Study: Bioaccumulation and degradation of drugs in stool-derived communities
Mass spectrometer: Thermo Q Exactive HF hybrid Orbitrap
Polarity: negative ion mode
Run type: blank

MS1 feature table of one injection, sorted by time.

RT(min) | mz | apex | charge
2.55 | 79.2367 | 3.2e4 | -
2.55 | 410.8604 | 1.7e5 | 1
2.55 | 546.8360 | 1.2e5 | -
2.55 | 532.8664 | 1.2e5 | -
2.55 | 598.8533 | 7.8e4 | -
2.55 | 137.0236 | 7.8e4 | -
2.55 | 468.8969 | 7.8e4 | -
2.55 | 792.8604 | 6.7e4 | -
2.55 | 604.8725 | 6.0e4 | -
2.55 | 668.8421 | 5.1e4 | -
2.55 | 435.8940 | 4.8e4 | -
2.55 | 578.8698 | 3.6e4 | -
2.55 | 62.2397 | 3.3e4 | -
2.55 | 62.2406 | 3.3e4 | -
2.55 | 646.8574 | 3.2e4 | -
2.55 | 672.8607 | 3.1e4 | -
2.55 | 207.0506 | 3.0e4 | -
2.55 | 79.2379 | 3.0e4 | -
2.55 | 101.9138 | 2.8e4 | -
2.55 | 182.9209 | 2.5e4 | -
2.56 | 656.8861 | 2.2e5 | -
2.56 | 462.8786 | 1.9e5 | -
2.56 | 464.8787 | 1.6e5 | -
2.56 | 724.8735 | 1.3e5 | -
2.56 | 374.9066 | 1.1e5 | -
2.56 | 530.8659 | 1.1e5 | -
2.56 | 536.8847 | 8.4e4 | -
2.56 | 600.8542 | 8.2e4 | -
2.56 | 142.9955 | 6.5e4 | -
2.56 | 84.9898 | 6.4e4 | -
2.56 | 86.9854 | 6.1e4 | -
2.56 | 614.8236 | 5.6e4 | -
2.56 | 666.8411 | 5.0e4 | -
2.56 | 196.0223 | 4.5e4 | -
2.56 | 682.8101 | 4.2e4 | -
2.56 | 469.9132 | 4.0e4 | -
2.56 | 390.9015 | 4.0e4 | -
2.56 | 175.9240 | 3.6e4 | -
2.56 | 392.8955 | 3.3e4 | -
2.56 | 244.9856 | 2.4e4 | -
2.57 | 398.8864 | 1.2e5 | -
2.57 | 225.0613 | 7.6e4 | -
2.57 | 401.9256 | 5.2e4 | -
2.57 | 265.9507 | 4.8e4 | -
2.57 | 261.9785 | 4.6e4 | -
2.57 | 456.8657 | 3.7e4 | -
2.57 | 386.8617 | 3.5e4 | -
2.57 | 376.9037 | 3.2e4 | -
2.57 | 436.9490 | 7.5e4 | -
2.57 | 293.0490 | 5.0e4 | -
2.57 | 278.9814 | 4.8e4 | -
2.57 | 504.9366 | 4.5e4 | -
2.57 | 359.9537 | 4.2e4 | -
2.57 | 324.8339 | 3.4e4 | -
2.57 | 115.9121 | 3.2e4 | -
2.57 | 371.9009 | 3.2e4 | -
2.57 | 253.9036 | 2.4e4 | -
2.58 | 300.9742 | 1.7e5 | -
2.58 | 368.9616 | 1.0e5 | -
2.58 | 291.9665 | 5.0e4 | -
2.58 | 123.0079 | 4.7e4 | -
2.58 | 130.9357 | 4.5e4 | -
2.58 | 223.9786 | 4.4e4 | -
2.58 | 215.0325 | 4.3e4 | -
2.58 | 542.8210 | 3.2e4 | -
2.58 | 112.0032 | 2.8e4 | -
2.58 | 127.9411 | 2.6e4 | -
2.58 | 112.0396 | 2.6e4 | -
2.58 | 439.8716 | 2.4e4 | -
2.59 | 75.0078 | 2.2e5 | -
2.59 | 232.9865 | 1.9e5 | -
2.59 | 164.9987 | 1.2e5 | -
2.59 | 155.9907 | 8.0e4 | -
2.59 | 378.9175 | 4.6e4 | -
2.59 | 310.9299 | 4.4e4 | -
2.59 | 335.9120 | 3.2e4 | -
2.59 | 108.0445 | 2.8e4 | -
2.59 | 149.0237 | 2.5e4 | -
2.59 | 136.8936 | 2.2e4 | -
2.59 | 194.9549 | 2.1e4 | -
2.59 | 173.0026 | 2.1e4 | -
2.59 | 256.8463 | 1.6e5 | -
2.59 | 200.8584 | 1.3e5 | -
2.59 | 130.9915 | 7.0e4 | -
2.59 | 354.8288 | 5.3e4 | -
2.59 | 218.8534 | 5.0e4 | -
2.59 | 181.9889 | 5.0e4 | -
2.59 | 312.9292 | 4.6e4 | -
2.59 | 284.8414 | 4.2e4 | -
2.59 | 101.9405 | 3.6e4 | -
2.59 | 96.0082 | 3.3e4 | -
2.59 | 310.8417 | 2.8e4 | -
2.59 | 121.9037 | 2.5e4 | -
2.59 | 101.9233 | 2.5e4 | -
2.59 | 117.9043 | 2.4e4 | -
2.60 | 174.9256 | 1.1e5 | -
2.60 | 280.8982 | 8.4e4 | -
2.60 | 132.8994 | 5.4e4 | -
2.60 | 244.8485 | 4.5e4 | -
2.60 | 119.9067 | 3.9e4 | -
